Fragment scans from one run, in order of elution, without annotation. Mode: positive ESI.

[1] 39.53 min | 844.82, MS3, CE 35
top [50-100%] at m/z 823.458 824.672 827.348 835.954.
high [20-50%] at m/z 358.193 430.003 546.358 564.347 592.270 647.324 691.612 705.223 786.615 792.761.
mid [5-20%] at m/z 445.456 511.458 614.587 744.748.

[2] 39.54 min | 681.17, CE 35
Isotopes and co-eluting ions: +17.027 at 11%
top [50-100%] at m/z 271.080 433.174 519.144.
mid [5-20%] at m/z 499.348 548.945 595.005.
low [0-5%] at m/z 510.216 605.658 637.105 655.246 670.325.

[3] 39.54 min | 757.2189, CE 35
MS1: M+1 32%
top [50-100%] at m/z 287.064 449.204 611.204 744.514.
high [20-50%] at m/z 541.153 559.104 577.151 592.363 594.864 730.749.
mid [5-20%] at m/z 365.228 433.056 457.268 491.255 510.317 607.586 641.237 716.826.

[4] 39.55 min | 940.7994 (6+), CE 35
top [50-100%] at m/z 1082.014 1099.636 1227.160 1989.633.
high [20-50%] at m/z 982.052 1078.408 1101.524 1138.725 1166.343 1171.150 1968.672 1985.676.
mid [5-20%] at m/z 978.552 1095.691 1096.436 1109.793 1170.416 1996.918.

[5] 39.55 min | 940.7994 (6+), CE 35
top [50-100%] at m/z 1082.128 1099.479 1170.849 1227.208.
high [20-50%] at m/z 735.435 981.997 1078.413 1138.771 1166.712 1945.615 1976.147 1989.008.
mid [5-20%] at m/z 1088.471 1095.891 1101.593 1109.742 1967.459 1978.843.

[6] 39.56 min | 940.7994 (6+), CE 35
top [50-100%] at m/z 1082.273 1099.559 1227.237.
high [20-50%] at m/z 981.805 982.479 1101.637 1139.015 1166.481 1170.820 1988.726 1996.167.
mid [5-20%] at m/z 735.380 1095.966 1109.879 1171.546 1980.363 1984.057 1995.001.

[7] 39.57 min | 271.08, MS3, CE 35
top [50-100%] at m/z 152.959 215.233.
high [20-50%] at m/z 148.957 243.092 253.100.
mid [5-20%] at m/z 80.766 202.982.
low [0-5%] at m/z 145.050 165.162 187.252.

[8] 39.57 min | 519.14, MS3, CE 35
top [50-100%] at m/z 271.111.
mid [5-20%] at m/z 433.032.

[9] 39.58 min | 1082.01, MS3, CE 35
top [50-100%] at m/z 826.992 861.604 1013.973 1037.414 1052.569 1054.842 1055.794.
high [20-50%] at m/z 308.912 468.420 509.426 698.638 727.340 907.496 956.408 980.266 997.695 1027.723 1056.445.

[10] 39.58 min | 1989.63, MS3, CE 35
top [50-100%] at m/z 1770.091 1867.910 1930.459 1931.674 1950.099 1957.349 1963.908.
high [20-50%] at m/z 1891.348 1935.703 1945.277 1946.321 1951.433 1958.679 1969.065 1971.882 1976.019.
mid [5-20%] at m/z 1839.960 1925.948.

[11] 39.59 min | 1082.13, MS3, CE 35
top [50-100%] at m/z 798.775 946.307 969.737 1012.699 1032.998 1052.747 1058.338.
high [20-50%] at m/z 796.773 871.512 941.455 947.514 998.770 1055.772.
mid [5-20%] at m/z 693.791 758.298 837.354 956.308 1069.830.

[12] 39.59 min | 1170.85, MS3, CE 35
top [50-100%] at m/z 1003.279 1121.631 1133.727 1138.186 1157.737.
high [20-50%] at m/z 433.059 780.588 786.590 1064.711 1069.256 1099.284 1133.124.
mid [5-20%] at m/z 832.962 1115.986.

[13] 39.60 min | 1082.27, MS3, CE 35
top [50-100%] at m/z 865.888 1019.074 1022.427 1055.964.
high [20-50%] at m/z 845.273 919.343 955.592 1048.287.
mid [5-20%] at m/z 420.059 427.962 837.625 881.658 956.717 980.319 1007.691 1043.842 1046.417 1067.840.

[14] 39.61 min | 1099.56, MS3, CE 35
top [50-100%] at m/z 585.904 923.945 1058.834.
high [20-50%] at m/z 314.077 674.938 749.942 813.547 843.401 870.446 911.614 962.235 1019.691 1085.527.
mid [5-20%] at m/z 455.613 593.088 736.493 751.319 1027.536.

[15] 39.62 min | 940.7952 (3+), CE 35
top [50-100%] at m/z 982.072 1082.194 1099.576 1227.167.
high [20-50%] at m/z 1101.073 1109.599 1166.919 1170.762 1171.467 1272.402.
mid [5-20%] at m/z 735.447 1078.805 1096.151 1102.011 1110.435 1138.853 1227.801 1930.766.

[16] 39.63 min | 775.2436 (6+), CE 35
top [50-100%] at m/z 745.063 893.867.
mid [5-20%] at m/z 742.052 758.211 1956.149.
low [0-5%] at m/z 738.504 890.119 1929.815 1975.181 1980.810 1985.204 1999.985.

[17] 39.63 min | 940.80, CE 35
top [50-100%] at m/z 735.370 873.107 902.758 916.019 918.912.
high [20-50%] at m/z 463.408 480.938 606.571 848.630 879.265 903.655.
mid [5-20%] at m/z 607.246 737.706 816.452 819.572 869.346 896.984 924.060.

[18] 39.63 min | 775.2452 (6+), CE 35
top [50-100%] at m/z 745.080.
high [20-50%] at m/z 893.824.
mid [5-20%] at m/z 742.179 758.508 1992.877.
low [0-5%] at m/z 848.482 890.604 1980.982.

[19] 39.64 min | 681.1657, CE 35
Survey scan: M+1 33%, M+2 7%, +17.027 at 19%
top [50-100%] at m/z 271.097 433.218 519.213.
mid [5-20%] at m/z 595.065.
low [0-5%] at m/z 638.481 670.330.

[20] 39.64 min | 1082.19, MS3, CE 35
top [50-100%] at m/z 1041.969 1065.615 1067.885.
high [20-50%] at m/z 519.461 535.451 721.943 726.242 753.673 777.480 926.255 960.378 968.996 999.149 1044.491 1047.191 1048.720 1059.739 1068.674.

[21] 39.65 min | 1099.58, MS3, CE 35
top [50-100%] at m/z 826.482 1013.570 1058.551 1083.816.
high [20-50%] at m/z 541.692 1064.705 1069.494 1073.655.
mid [5-20%] at m/z 456.265 560.395 904.680 1023.806.

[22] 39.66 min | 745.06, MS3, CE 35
top [50-100%] at m/z 534.896 584.659 641.298 672.680 677.563 697.474 729.418 731.370 733.942.
high [20-50%] at m/z 587.452 642.446 648.499 668.792 694.455 704.327 714.437 715.253 718.338.

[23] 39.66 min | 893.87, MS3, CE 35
top [50-100%] at m/z 714.625 875.948 879.993 880.645.
high [20-50%] at m/z 584.638 757.994 802.914 832.059 833.767 848.356.
mid [5-20%] at m/z 501.322 616.530 822.422 847.204 859.002 865.208 881.866 882.910.

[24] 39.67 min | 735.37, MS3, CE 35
top [50-100%] at m/z 478.370 607.386 707.528 717.434.
high [20-50%] at m/z 624.686 719.084.
mid [5-20%] at m/z 397.459 554.758 579.526 605.926 653.375 665.560 682.501 688.745 689.636 690.643 700.492 705.668.

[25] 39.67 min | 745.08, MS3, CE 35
top [50-100%] at m/z 534.944 641.684 714.728 733.732.
high [20-50%] at m/z 526.612 535.899 581.039 584.300 587.159 640.968 668.820 673.100 727.009 727.836 729.878 734.437 735.955.
mid [5-20%] at m/z 728.942.

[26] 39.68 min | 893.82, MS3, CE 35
top [50-100%] at m/z 846.808 877.731 880.434.
high [20-50%] at m/z 529.507 565.731 575.791 758.020 822.537 831.859 850.121 862.201 865.885 872.297 874.152 879.004 883.226.
mid [5-20%] at m/z 610.275 788.846.

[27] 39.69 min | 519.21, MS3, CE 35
top [50-100%] at m/z 271.065.
mid [5-20%] at m/z 433.162.

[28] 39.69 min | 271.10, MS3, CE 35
top [50-100%] at m/z 153.013 215.144 243.133.
high [20-50%] at m/z 63.869 148.918 226.977.
mid [5-20%] at m/z 112.903 144.855 149.566 158.990 197.263 203.071 225.184 253.256.
low [0-5%] at m/z 115.022 187.007.

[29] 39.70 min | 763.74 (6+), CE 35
top [50-100%] at m/z 733.164.
high [20-50%] at m/z 879.609.
mid [5-20%] at m/z 730.459 1985.430.
low [0-5%] at m/z 722.691 734.279 834.304 876.014.

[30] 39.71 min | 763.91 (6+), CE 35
top [50-100%] at m/z 733.200.
high [20-50%] at m/z 879.523.
mid [5-20%] at m/z 730.255 880.197 1966.212.
low [0-5%] at m/z 734.192 1843.094 1874.253 1932.773 1960.257.

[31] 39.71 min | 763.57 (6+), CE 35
top [50-100%] at m/z 733.140.
high [20-50%] at m/z 879.558.
mid [5-20%] at m/z 730.207 1976.490.
low [0-5%] at m/z 834.277 859.897 876.099 1984.138.

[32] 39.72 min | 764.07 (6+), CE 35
top [50-100%] at m/z 733.253.
high [20-50%] at m/z 879.692.
mid [5-20%] at m/z 730.250 1939.208.
low [0-5%] at m/z 834.188 876.232.

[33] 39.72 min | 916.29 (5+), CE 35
top [50-100%] at m/z 879.582.
high [20-50%] at m/z 1099.141.
mid [5-20%] at m/z 876.036 1961.232 1993.813 1996.812.
low [0-5%] at m/z 880.714 985.338 986.010 1981.763.

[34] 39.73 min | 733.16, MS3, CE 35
top [50-100%] at m/z 668.686 722.674.
high [20-50%] at m/z 499.518 605.675 661.804 672.926 678.928.
mid [5-20%] at m/z 455.324 548.796 563.471 648.434 657.609 665.973 679.707 696.965 713.196 720.915 723.784.

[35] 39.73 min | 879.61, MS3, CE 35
top [50-100%] at m/z 844.878.
high [20-50%] at m/z 499.552 723.562 788.337 795.689 830.663 834.484 845.714 864.739 867.530 869.331.
mid [5-20%] at m/z 455.223 468.167 740.368 805.847 852.469 861.689 866.129.

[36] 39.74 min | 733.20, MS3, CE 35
top [50-100%] at m/z 722.722.
high [20-50%] at m/z 673.151 679.161 723.403.
mid [5-20%] at m/z 499.437 500.310 549.253 605.434 606.154 668.717 677.531 682.013 692.618 696.214 697.619 701.071 702.324 712.844.

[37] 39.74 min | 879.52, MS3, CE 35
top [50-100%] at m/z 834.305 844.675 845.750.
high [20-50%] at m/z 500.267 722.997 823.921 827.044 827.932 830.969 835.685 861.908 866.522.
mid [5-20%] at m/z 567.947 641.940 797.064 805.185 856.521 865.659.

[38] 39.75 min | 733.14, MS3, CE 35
top [50-100%] at m/z 722.680.
high [20-50%] at m/z 605.548.
mid [5-20%] at m/z 499.645 549.028 563.838 657.219 660.059 668.607 672.883 678.982 679.584 680.323 701.607 703.105 712.757 721.301 723.675 724.814.

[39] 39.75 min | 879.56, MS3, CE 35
top [50-100%] at m/z 722.860 782.635 834.543 844.626 868.906.
high [20-50%] at m/z 455.126 469.618 499.535 687.094 751.325 788.616 800.794 805.432 826.715 831.150 861.810 864.887 866.177.

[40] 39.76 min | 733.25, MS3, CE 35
top [50-100%] at m/z 722.784.
high [20-50%] at m/z 499.648 673.002 679.264 723.639.
mid [5-20%] at m/z 548.882 563.467 644.349 648.706 664.229 668.912 677.115 688.814 696.604 697.333 709.565 713.154 724.411.

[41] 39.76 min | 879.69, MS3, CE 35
top [50-100%] at m/z 722.519 844.786 865.884.
high [20-50%] at m/z 679.333 762.739 788.878 834.556.
mid [5-20%] at m/z 455.248 606.229 724.453 739.606 778.910 800.835 819.158 830.467 846.219 848.441 864.867.

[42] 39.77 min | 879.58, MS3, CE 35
top [50-100%] at m/z 834.583 844.728.
high [20-50%] at m/z 549.013 605.740 722.942 762.620 788.543 808.590 815.390 827.095 830.666 845.621 856.278 862.289 869.418.
mid [5-20%] at m/z 829.095 850.060 865.382.

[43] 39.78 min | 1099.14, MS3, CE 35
top [50-100%] at m/z 952.816 1042.496 1086.061.
high [20-50%] at m/z 824.412 925.496 948.367 980.505 985.645 986.471 1005.930 1010.213 1029.422 1038.317 1066.306 1077.031 1077.868 1083.286 1087.147.

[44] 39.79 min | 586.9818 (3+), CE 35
top [50-100%] at m/z 758.260.
high [20-50%] at m/z 535.082 641.161.
mid [5-20%] at m/z 245.116 499.969 549.102 576.088 691.438 714.755 749.236 759.069 831.673.
low [0-5%] at m/z 461.211 479.210 526.629 575.412.

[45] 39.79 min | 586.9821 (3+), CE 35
top [50-100%] at m/z 758.211.
high [20-50%] at m/z 535.048 641.138.
mid [5-20%] at m/z 499.880 549.069 691.412 714.671 749.130 759.055 831.795.
low [0-5%] at m/z 245.073 557.895 575.516.

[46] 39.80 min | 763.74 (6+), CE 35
top [50-100%] at m/z 733.177.
high [20-50%] at m/z 879.634.
mid [5-20%] at m/z 730.237 834.328 1991.324.
low [0-5%] at m/z 722.721 734.303 1997.731.

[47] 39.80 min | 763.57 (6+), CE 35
top [50-100%] at m/z 733.146.
high [20-50%] at m/z 879.556.
mid [5-20%] at m/z 730.187.
low [0-5%] at m/z 722.663 834.443 1952.462 1968.820.

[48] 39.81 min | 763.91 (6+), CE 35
top [50-100%] at m/z 733.259.
high [20-50%] at m/z 879.598.
mid [5-20%] at m/z 730.323 1964.654.
low [0-5%] at m/z 722.770 876.372 1951.999.

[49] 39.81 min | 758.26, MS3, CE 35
top [50-100%] at m/z 722.671.
high [20-50%] at m/z 526.299 534.911 749.282.
mid [5-20%] at m/z 235.200 348.120 486.664 499.427 504.665 514.642 527.022 535.625 540.694 584.619 617.488 714.361 723.517 744.071.

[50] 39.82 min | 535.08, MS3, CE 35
top [50-100%] at m/z 499.557 526.289.
high [20-50%] at m/z 490.408 491.159.
mid [5-20%] at m/z 384.856 420.511 437.802 452.423 469.460 486.588 496.565 504.974 517.229 527.316 528.220.
low [0-5%] at m/z 438.990 478.095 481.648.

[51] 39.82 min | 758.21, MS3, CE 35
top [50-100%] at m/z 526.475 534.906 722.472 723.136.
high [20-50%] at m/z 535.544 641.252 713.450 740.311 749.248.
mid [5-20%] at m/z 303.139 348.081 490.716 499.836 548.948 584.451 617.448 714.236 729.782.

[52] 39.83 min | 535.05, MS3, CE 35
top [50-100%] at m/z 490.529 499.326 526.548.
high [20-50%] at m/z 486.400 500.012 525.913.
mid [5-20%] at m/z 402.375 452.317 460.638 469.617 476.692 481.725 491.506 504.789 511.445 513.937 518.148.
low [0-5%] at m/z 500.690.

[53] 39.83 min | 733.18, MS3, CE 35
top [50-100%] at m/z 722.704.
high [20-50%] at m/z 499.531 668.711 679.199 723.895.
mid [5-20%] at m/z 455.376 548.865 549.619 557.518 605.460 644.009 648.877 655.725 664.514 665.898 673.599 677.273 713.102.

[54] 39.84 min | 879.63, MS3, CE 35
top [50-100%] at m/z 844.657 845.656 862.109 869.687.
high [20-50%] at m/z 609.478 722.728 788.359 796.003 797.463 826.773 827.540 833.613 834.736 855.697 864.691 865.675.
mid [5-20%] at m/z 455.231 499.748.

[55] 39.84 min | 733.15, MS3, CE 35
top [50-100%] at m/z 722.681.
high [20-50%] at m/z 605.770 668.307 672.944 677.574 679.267 723.635.
mid [5-20%] at m/z 532.897 558.068 592.540 649.160 661.197 664.244 669.172 695.299 712.740 713.536 721.001.

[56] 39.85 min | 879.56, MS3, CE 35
top [50-100%] at m/z 844.679 871.935.
high [20-50%] at m/z 678.905 679.565 759.433 770.416 788.406 834.457 856.373.
mid [5-20%] at m/z 355.967 499.173 570.397 722.706 808.967 815.272 836.455 865.696 867.198.

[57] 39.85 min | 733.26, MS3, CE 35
top [50-100%] at m/z 722.746.
high [20-50%] at m/z 499.651 672.750 697.177 723.832.
mid [5-20%] at m/z 455.445 549.187 605.645 648.718 661.420 673.522 677.096 679.169 695.690 707.003 712.934 713.589 718.404.

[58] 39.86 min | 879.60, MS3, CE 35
top [50-100%] at m/z 788.832 834.654 845.469.
high [20-50%] at m/z 490.721 722.704 796.042 812.421 821.221 833.487 844.493 846.518 863.681 868.856 869.663.
mid [5-20%] at m/z 455.451 778.839 831.065 856.710.

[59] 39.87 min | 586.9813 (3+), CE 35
top [50-100%] at m/z 758.256.
high [20-50%] at m/z 535.085.
mid [5-20%] at m/z 499.852 575.682 640.972 641.646 714.718 748.997 749.663 831.750.
low [0-5%] at m/z 245.193 549.130 691.375.

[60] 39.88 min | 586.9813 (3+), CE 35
top [50-100%] at m/z 535.087 758.242.
mid [5-20%] at m/z 499.955 549.069 640.987 641.707 691.451 714.778 749.227 759.047 831.890.
low [0-5%] at m/z 245.173 558.409 575.972.

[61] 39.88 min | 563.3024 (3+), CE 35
top [50-100%] at m/z 722.750.
high [20-50%] at m/z 499.484 549.082 605.667.
mid [5-20%] at m/z 476.279 679.219 713.753 796.222.
low [0-5%] at m/z 245.157 691.378.

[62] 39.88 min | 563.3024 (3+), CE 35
top [50-100%] at m/z 549.109 722.562 723.210.
high [20-50%] at m/z 476.302 499.573 605.688 679.235 713.744.
mid [5-20%] at m/z 217.112 245.124 592.502 606.491 691.400 787.422 796.032 796.862.
low [0-5%] at m/z 550.103 714.516.

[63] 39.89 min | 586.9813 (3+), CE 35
top [50-100%] at m/z 535.072 758.278.
high [20-50%] at m/z 499.929 641.239.
mid [5-20%] at m/z 535.999 575.681 691.456 714.816 748.987 749.680 759.342 831.852.
low [0-5%] at m/z 217.174 244.986 548.886 549.627 558.270 642.074.

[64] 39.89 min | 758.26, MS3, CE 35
top [50-100%] at m/z 535.109 722.732.
high [20-50%] at m/z 526.265 749.467.
mid [5-20%] at m/z 234.931 348.215 447.291 490.348 499.489 526.934 584.807 600.387 617.515 641.024 713.621 723.629 743.076.
low [0-5%] at m/z 477.783.

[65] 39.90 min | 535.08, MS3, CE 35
top [50-100%] at m/z 490.315 499.533 526.247.
high [20-50%] at m/z 469.304.
mid [5-20%] at m/z 393.689 452.321 460.461 470.009 476.628 478.179 482.310 486.651 491.011 496.201 505.127 513.860 517.936 527.042.

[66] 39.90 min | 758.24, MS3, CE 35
top [50-100%] at m/z 526.603 535.119 722.392 723.247.
high [20-50%] at m/z 490.763 584.510 617.538 713.906 749.891.
mid [5-20%] at m/z 348.197 447.401 499.811 585.272 599.494 618.658 714.707 740.672 743.278.

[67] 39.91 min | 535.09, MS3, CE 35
top [50-100%] at m/z 490.584 499.375 526.360.
high [20-50%] at m/z 469.458 486.404 500.025.
mid [5-20%] at m/z 421.401 452.265 460.434 470.295 477.671 482.070 504.905 512.332 517.754 527.387.
low [0-5%] at m/z 329.879 420.757.

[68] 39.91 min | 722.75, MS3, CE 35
top [50-100%] at m/z 499.499.
high [20-50%] at m/z 490.982 713.630.
mid [5-20%] at m/z 235.127 348.068 451.584 469.595 546.417 549.092 714.299.
low [0-5%] at m/z 303.137 433.898 447.332 482.439 528.594 705.097 707.444.

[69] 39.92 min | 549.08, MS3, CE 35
top [50-100%] at m/z 451.070 499.516 540.196.
high [20-50%] at m/z 490.677 540.831.
mid [5-20%] at m/z 276.212 372.445 433.788 442.374 461.997 469.979 486.503 492.027 510.519 523.565 525.498 528.142 531.767.

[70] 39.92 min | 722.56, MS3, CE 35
top [50-100%] at m/z 499.519.
high [20-50%] at m/z 348.114 713.505.
mid [5-20%] at m/z 235.073 303.164 442.457 450.958 452.243 469.350 490.813 491.570 546.527 548.903 549.520 605.686 707.702 714.230.
low [0-5%] at m/z 470.154.

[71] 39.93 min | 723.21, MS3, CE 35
top [50-100%] at m/z 499.422.
high [20-50%] at m/z 348.083 490.941 500.124 713.791.
mid [5-20%] at m/z 207.098 235.017 303.266 451.142 452.156 469.629 546.474 547.501 549.120 605.490 698.709.
low [0-5%] at m/z 679.074 707.345.

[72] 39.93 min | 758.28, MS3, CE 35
top [50-100%] at m/z 535.000 722.745.
high [20-50%] at m/z 526.364.
mid [5-20%] at m/z 235.085 348.036 490.533 513.780 526.996 584.450 617.505 641.232 699.815 713.502 714.126 723.619 743.096 749.041 749.785.

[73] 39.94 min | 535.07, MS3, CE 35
top [50-100%] at m/z 490.537 499.539 526.569.
high [20-50%] at m/z 469.427 525.960.
mid [5-20%] at m/z 393.877 452.433 461.064 470.507 481.493 486.334 487.067 491.653 500.425 510.059 511.298 513.624 517.769.

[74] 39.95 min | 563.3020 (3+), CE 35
top [50-100%] at m/z 549.042 722.509 723.142.
high [20-50%] at m/z 476.219 499.564 605.603 679.168 713.742 796.276.
mid [5-20%] at m/z 217.180 245.124 592.387 787.313.
low [0-5%] at m/z 332.099 461.097 479.259 691.464 801.202.

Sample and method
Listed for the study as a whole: food metagenome, blank sample
Acquired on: LTQ-FT (Thermo Fisher Scientific)
Sample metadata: food: Tofu; organism: food metagenome
Study: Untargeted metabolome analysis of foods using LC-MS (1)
